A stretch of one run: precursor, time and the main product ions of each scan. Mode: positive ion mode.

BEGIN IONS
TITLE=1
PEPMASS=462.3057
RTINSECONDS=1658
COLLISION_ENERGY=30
88.112 902
97.065 999
99.044 499
102.127 601
156.873 462
END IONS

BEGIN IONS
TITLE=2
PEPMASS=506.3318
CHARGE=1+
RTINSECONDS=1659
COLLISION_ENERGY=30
59.060 699
87.890 457
88.112 999
97.064 579
99.044 502
247.869 395
440.328 385
END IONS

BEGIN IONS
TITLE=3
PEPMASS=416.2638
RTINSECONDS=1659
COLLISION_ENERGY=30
88.112 999
91.048 493
119.087 426
141.954 450
END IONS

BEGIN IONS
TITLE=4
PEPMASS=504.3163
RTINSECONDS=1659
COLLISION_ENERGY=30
59.022 287
88.112 999
102.128 316
171.949 364
248.155 348
260.045 326
453.256 343
END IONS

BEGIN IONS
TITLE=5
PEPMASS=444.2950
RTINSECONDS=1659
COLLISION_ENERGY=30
59.060 634
88.112 999
170.148 402
186.039 437
207.831 486
END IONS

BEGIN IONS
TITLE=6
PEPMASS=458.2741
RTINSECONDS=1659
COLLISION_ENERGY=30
88.112 999
123.082 472
125.876 441
419.288 445
END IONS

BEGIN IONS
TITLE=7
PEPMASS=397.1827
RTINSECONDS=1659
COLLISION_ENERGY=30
62.384 755
70.062 802
102.324 842
121.239 999
END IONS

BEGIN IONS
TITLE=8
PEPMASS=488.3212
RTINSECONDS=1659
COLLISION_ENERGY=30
52.907 392
59.060 469
61.967 348
88.112 999
98.877 364
263.938 396
378.695 436
END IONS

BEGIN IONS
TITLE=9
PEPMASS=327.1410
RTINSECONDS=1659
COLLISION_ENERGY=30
69.117 959
112.656 903
120.323 862
152.052 999
END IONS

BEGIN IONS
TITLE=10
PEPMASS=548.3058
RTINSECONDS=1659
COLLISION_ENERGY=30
77.995 465
82.030 503
88.112 999
157.125 411
169.064 412
END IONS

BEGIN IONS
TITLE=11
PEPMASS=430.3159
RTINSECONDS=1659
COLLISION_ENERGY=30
59.060 531
88.112 999
177.966 370
196.069 388
410.831 405
END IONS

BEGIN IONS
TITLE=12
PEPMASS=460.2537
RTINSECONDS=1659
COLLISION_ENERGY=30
51.951 656
61.083 759
88.112 999
88.964 840
368.307 820
END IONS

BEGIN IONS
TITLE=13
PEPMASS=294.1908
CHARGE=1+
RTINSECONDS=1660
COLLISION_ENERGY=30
50.274 932
62.351 860
137.380 863
154.900 999
241.385 929
END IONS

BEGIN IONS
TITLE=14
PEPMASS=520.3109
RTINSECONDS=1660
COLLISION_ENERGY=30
88.112 999
101.060 664
125.837 604
197.250 620
218.256 570
252.236 611
299.055 597
END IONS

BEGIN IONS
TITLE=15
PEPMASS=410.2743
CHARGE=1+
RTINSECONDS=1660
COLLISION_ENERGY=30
52.199 812
54.098 763
54.439 792
76.330 789
87.681 777
118.585 999
END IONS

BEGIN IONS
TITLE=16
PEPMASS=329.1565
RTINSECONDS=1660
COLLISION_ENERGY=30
53.813 855
73.461 853
74.181 911
298.763 837
310.589 999
END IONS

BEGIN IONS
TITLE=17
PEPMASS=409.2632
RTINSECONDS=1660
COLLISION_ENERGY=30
59.768 915
139.490 870
144.858 943
157.760 967
245.475 999
256.501 968
END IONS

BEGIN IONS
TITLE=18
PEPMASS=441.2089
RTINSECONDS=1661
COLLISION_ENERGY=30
61.805 996
65.080 992
84.680 920
231.554 894
250.227 999
END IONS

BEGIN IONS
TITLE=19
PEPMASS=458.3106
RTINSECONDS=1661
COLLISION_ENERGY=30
56.012 570
74.096 723
88.112 999
124.338 537
END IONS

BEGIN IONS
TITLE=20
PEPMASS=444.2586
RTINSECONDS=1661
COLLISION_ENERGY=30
88.112 999
121.405 457
END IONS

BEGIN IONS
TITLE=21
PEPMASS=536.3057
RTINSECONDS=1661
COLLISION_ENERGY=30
88.112 999
171.924 826
195.787 897
320.954 729
END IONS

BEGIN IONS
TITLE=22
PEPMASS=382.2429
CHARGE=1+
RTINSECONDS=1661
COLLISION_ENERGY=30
57.247 873
74.106 974
79.029 931
227.641 999
231.646 866
END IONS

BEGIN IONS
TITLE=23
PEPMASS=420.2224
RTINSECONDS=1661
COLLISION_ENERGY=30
59.060 860
88.112 691
99.044 999
101.059 542
115.075 690
374.432 520
END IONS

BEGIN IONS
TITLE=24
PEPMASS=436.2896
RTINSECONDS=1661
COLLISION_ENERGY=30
111.117 797
277.109 999
295.147 876
END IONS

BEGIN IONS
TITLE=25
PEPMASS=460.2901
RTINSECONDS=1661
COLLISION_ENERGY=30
50.738 599
62.861 477
66.258 443
88.112 999
106.358 514
112.298 623
137.097 494
158.310 531
310.617 561
END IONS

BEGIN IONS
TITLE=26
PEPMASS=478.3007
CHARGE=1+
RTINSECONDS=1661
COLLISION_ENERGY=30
59.060 749
66.099 583
88.112 839
97.065 799
99.044 999
123.080 684
169.086 752
220.110 646
236.273 622
END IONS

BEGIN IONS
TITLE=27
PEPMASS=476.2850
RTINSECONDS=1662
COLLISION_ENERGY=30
59.061 630
74.096 500
88.111 999
97.065 698
113.059 542
253.729 421
278.308 588
296.845 468
302.055 517
END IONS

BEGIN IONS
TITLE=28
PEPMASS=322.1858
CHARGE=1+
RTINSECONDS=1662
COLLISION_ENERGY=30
81.900 883
111.080 905
129.130 999
147.118 943
END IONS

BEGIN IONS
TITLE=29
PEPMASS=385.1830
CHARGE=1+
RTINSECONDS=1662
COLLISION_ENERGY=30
88.112 758
97.064 999
109.065 794
137.057 786
END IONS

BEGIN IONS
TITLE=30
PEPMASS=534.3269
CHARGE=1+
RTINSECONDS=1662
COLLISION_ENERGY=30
59.060 899
62.795 798
69.874 896
83.255 808
83.814 750
123.080 999
141.426 790
166.231 825
END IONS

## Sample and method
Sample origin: Caenorhabditis elegans
MS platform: Thermo Orbitrap ID-X Tribrid
Method: positive mode lipidomics, C18
Genotype: wild type
Material: whole worms (day 1 adults)
Time: day 1 adult
Medium: NGM plates with OP50, 51 mM NaCl
Run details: sample source: C.Elegans tissue
Title: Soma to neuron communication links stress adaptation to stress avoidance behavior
